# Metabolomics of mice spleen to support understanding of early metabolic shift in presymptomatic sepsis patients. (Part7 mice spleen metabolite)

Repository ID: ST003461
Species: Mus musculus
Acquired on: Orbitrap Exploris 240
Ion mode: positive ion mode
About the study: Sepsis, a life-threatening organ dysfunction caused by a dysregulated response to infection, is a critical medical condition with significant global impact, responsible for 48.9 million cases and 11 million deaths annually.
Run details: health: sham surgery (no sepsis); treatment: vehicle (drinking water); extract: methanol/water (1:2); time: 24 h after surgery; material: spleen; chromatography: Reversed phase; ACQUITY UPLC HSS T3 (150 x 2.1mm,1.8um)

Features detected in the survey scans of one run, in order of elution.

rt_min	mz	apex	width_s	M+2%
4.78	208.653	3.4e5	3	-
4.79	303.145	2.1e6	3	-
4.79	238.124	6.8e5	3	-
4.79	473.272	5.1e5	3	-
4.79	162.076	4.8e5	3	-
4.79	475.241	3.2e5	3	-
4.79	255.095	3.1e5	3	-
4.79	166.072	2.9e5	3	-
4.80	544.315	7.8e5	3	-
4.80	253.068	7.7e5	4	-
4.80	339.059	6.1e5	3	-
4.80	313.174	5.8e5	2	-
4.80	276.156	2.9e5	3	-
4.82	398.204	2.9e6	3	-
4.82	242.114	1.7e6	3	-
4.82	290.135	1.5e6	3	-
4.82	485.326	6.0e5	3	-
4.82	359.723	4.7e5	3	-
4.82	363.698	4.6e5	2	-
4.82	407.207	4.3e5	3	-
4.82	229.155	3.9e5	3	-
4.83	592.655	2.5e6	3	-
4.83	417.222	2.2e6	3	-
4.83	288.203	1.5e6	3	-
4.83	236.128	2.8e5	8	-
4.84	384.188	2.0e6	3	-
4.84	258.145	3.4e5	3	-
4.84	404.251	3.3e5	3	-
4.85	416.262	8.9e5	3	-
4.85	301.205	7.7e5	2	-
4.85	315.646	5.7e5	2	-
4.85	400.230	4.8e5	3	-
4.85	255.095	3.2e5	3	-
4.86	311.124	1.1e6	3	-
4.86	222.656	9.8e5	2	-
4.86	252.159	7.5e5	10	-
4.86	318.177	7.3e5	3	-
4.86	359.265	5.9e5	3	-
4.86	261.090	5.7e5	3	-
4.86	279.101	5.6e5	3	-
4.86	104.071	5.5e5	3	-
4.86	237.163	4.1e5	3	-
4.86	630.285	2.8e5	3	-
4.86	183.076	2.8e5	3	-
4.87	445.733	2.4e6	3	-
4.87	477.249	1.4e6	3	-
4.87	517.161	1.1e6	3	-
4.87	345.213	8.8e5	3	-
4.87	732.379	8.1e5	3	-
4.87	275.125	4.4e5	3	-
4.87	187.108	4.2e5	3	-
4.87	317.159	4.2e5	3	-
4.87	260.161	3.4e5	3	-
4.87	288.155	3.3e5	3	-
4.87	516.152	3.0e5	3	-
4.88	306.166	2.2e6	3	-
4.88	424.207	1.3e6	3	-
4.88	335.188	7.0e5	3	-
4.88	604.896	6.5e5	3	-
4.88	375.235	5.7e5	3	-
4.88	440.225	5.6e5	3	-
4.88	403.599	5.3e5	3	-
4.88	573.648	3.4e5	2	-
4.88	74.060	3.2e5	27	-
4.88	393.653	3.1e5	3	-
4.88	270.145	2.7e5	3	-
4.90	431.261	1.7e6	3	-
4.90	603.262	7.6e5	3	-
4.90	331.198	4.4e5	2	-
4.90	304.187	3.8e5	3	-
4.91	384.711	1.7e6	3	-
4.91	349.185	9.6e5	3	-
4.91	336.729	8.0e5	3	-
4.91	376.679	6.4e5	3	-
4.91	366.224	4.2e5	3	-
4.91	345.225	3.2e5	3	-
4.91	495.273	3.0e5	3	-
4.92	415.197	1.8e6	3	-
4.92	359.240	1.6e6	3	-
4.92	802.455	1.1e6	2	-
4.92	401.731	1.0e6	3	-
4.92	639.358	9.2e5	3	-
4.92	244.129	8.0e5	5	-
4.92	401.982	7.6e5	3	-
4.92	277.134	7.1e5	3	-
4.92	404.175	6.7e5	3	-
4.92	308.150	5.3e5	3	-
4.92	237.090	4.8e5	3	-
4.92	476.277	3.6e5	6	-
4.92	615.292	3.2e5	3	-
4.92	426.246	3.0e5	4	-
4.92	433.186	2.8e5	3	-
4.93	317.218	1.7e6	3	-
4.93	113.035	4.5e5	3	-
4.93	468.293	3.3e5	3	-
4.93	248.666	2.8e5	2	-
4.94	206.139	2.0e6	3	-
4.94	359.265	1.5e6	3	-
4.94	356.745	1.4e6	3	-
4.94	197.626	1.4e6	3	-
4.94	604.318	1.1e6	3	-
4.94	318.631	9.6e5	3	-
4.94	283.158	8.9e5	3	-
4.94	153.066	8.2e5	3	-
4.94	640.414	7.3e5	3	-
4.94	303.166	6.9e5	3	-
4.94	545.297	6.1e5	3	-
4.94	427.278	4.7e5	3	-
4.94	234.650	4.3e5	3	-
4.94	454.241	3.8e5	3	-
4.94	129.102	3.8e5	3	-
4.95	260.635	2.8e6	3	-
4.95	253.118	2.8e6	3	-
4.95	471.220	1.6e6	3	-
4.95	520.263	1.2e6	3	-
4.95	432.220	6.1e5	3	-
4.95	406.698	5.6e5	3	-
4.96	422.240	2.1e6	3	-
4.96	274.140	5.2e5	4	-
4.96	112.051	2.8e5	3	-
4.97	482.236	2.0e6	3	-
4.97	176.092	1.2e6	3	-
4.97	232.137	1.1e6	3	-
4.97	607.319	6.7e5	3	-
4.97	231.134	5.4e5	3	-
4.97	483.600	5.4e5	3	-
4.97	301.133	3.6e5	3	-
4.97	144.066	3.4e5	4	-
4.99	484.300	2.9e6	3	-
4.99	725.947	1.4e6	3	-
4.99	426.984	5.6e5	2	-
4.99	768.400	4.2e5	3	-
4.99	427.234	4.1e5	3	-
4.99	368.229	3.1e5	3	-
4.99	586.949	2.8e5	3	-
5.00	260.160	1.2e6	3	-
5.00	291.119	9.6e5	2	-
5.00	852.960	9.6e5	3	-
5.00	397.220	9.2e5	3	-
5.00	136.076	9.2e5	3	-
5.00	273.108	7.0e5	2	-
5.00	225.121	6.2e5	2	-
5.00	248.653	4.2e5	3	-
5.00	222.076	4.2e5	3	-
5.00	315.166	3.4e5	4	-
5.00	517.304	2.8e5	3	-
5.01	448.277	1.8e6	2	-
5.01	263.124	1.6e6	3	-
5.01	222.112	9.0e5	13	-
5.01	498.256	7.2e5	3	-
5.01	320.182	5.9e5	3	-
5.01	126.066	4.8e5	3	-
5.01	389.251	3.8e5	3	-
5.01	402.246	3.2e5	3	-
5.01	338.182	3.0e5	5	-
5.01	793.973	2.9e5	4	-
5.01	563.008	2.9e5	3	-
5.01	635.581	2.8e5	4	-
5.02	157.097	2.0e6	3	-
5.02	70.065	9.7e5	3	-
5.02	147.076	6.8e5	3	-
5.02	284.101	4.7e5	3	-
5.02	72.081	3.3e5	3	-
5.03	247.111	2.5e6	3	-
5.03	326.182	1.3e6	3	-
5.03	436.272	1.1e6	3	-
5.03	441.209	8.5e5	3	-
5.03	359.265	6.4e5	3	-
5.03	340.198	4.9e5	4	-
5.03	530.773	3.8e5	2	-
5.04	514.226	1.8e6	2	-
5.04	387.272	1.4e6	3	-
5.04	359.240	9.0e5	3	-
5.04	308.149	4.3e5	3	-
5.04	459.293	3.4e5	3	-
5.04	347.229	3.4e5	2	-
5.04	437.251	3.2e5	3	-
5.05	262.165	2.8e6	3	-
5.05	370.208	1.8e6	3	-
5.05	529.225	1.6e6	3	-
5.05	187.108	5.8e5	3	-
5.05	575.125	5.4e5	3	-
5.05	659.378	5.4e5	3	-
5.05	369.013	4.2e5	3	-
5.06	307.044	1.2e6	4	6
5.06	540.848	1.1e6	2	-
5.06	310.176	6.6e5	7	-
5.06	460.288	5.6e5	3	-
5.06	138.043	4.5e5	3	-
5.06	362.086	3.5e5	3	-
5.06	366.698	3.2e5	3	-
5.06	388.256	3.1e5	3	-
5.07	319.708	3.2e6	3	-
5.07	217.118	1.2e6	3	-
5.07	417.246	1.1e6	4	-
5.07	258.145	8.5e5	4	-
5.07	412.249	8.3e5	3	-
5.07	587.351	5.9e5	3	-
5.07	638.410	5.7e5	3	-
5.07	492.334	4.7e5	3	-
